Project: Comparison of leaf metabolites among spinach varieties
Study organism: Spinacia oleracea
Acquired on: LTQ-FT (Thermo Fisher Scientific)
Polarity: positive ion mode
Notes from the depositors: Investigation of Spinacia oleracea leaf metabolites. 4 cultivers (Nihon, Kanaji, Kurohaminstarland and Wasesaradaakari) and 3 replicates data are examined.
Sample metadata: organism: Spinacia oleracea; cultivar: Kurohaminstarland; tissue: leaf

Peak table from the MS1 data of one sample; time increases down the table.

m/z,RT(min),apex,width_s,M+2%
391.295,48.34,9.3e3,22,-
643.590,48.36,5.7e4,63,-
666.606,48.36,3.5e4,66,-
261.529,48.36,7.6e3,15,-
603.462,48.36,5.5e3,15,-
783.562,48.38,4.6e4,21,-
261.533,48.38,1.3e4,15,-
780.540,48.38,8.0e3,19,-
189.018,48.38,7.4e3,21,-
1139.735,48.41,8.3e3,20,-
765.507,48.43,1.1e4,27,-
784.650,48.43,8.0e3,16,-
790.114,48.43,6.2e3,12,-
376.043,48.46,4.5e4,10,-
786.581,48.46,3.6e4,15,-
567.442,48.46,1.6e4,18,-
392.802,48.46,1.1e4,38,-
786.627,48.46,9.0e3,20,-
376.023,48.46,8.6e3,43,-
782.622,48.46,8.5e3,15,-
392.302,48.48,3.2e4,48,-
610.274,48.48,1.1e4,9,-
378.040,48.51,3.4e4,4,-
188.020,48.51,1.2e4,13,-
782.473,48.51,6.1e3,10,-
1132.744,48.53,1.7e4,47,-
392.276,48.53,1.2e4,5,-
376.031,48.56,2.3e4,26,-
378.029,48.56,2.0e4,6,-
393.732,48.56,1.7e4,9,-
740.526,48.56,1.5e4,19,-
380.026,48.56,6.5e3,28,-
236.184,48.58,4.1e4,90,-
189.018,48.58,9.9e3,20,-
781.521,48.58,4.9e3,20,-
764.505,48.61,1.5e4,11,-
235.165,48.64,2.3e4,39,-
1201.771,48.64,1.5e4,54,-
1103.704,48.64,1.1e4,54,-
1125.692,48.64,1.0e4,20,-
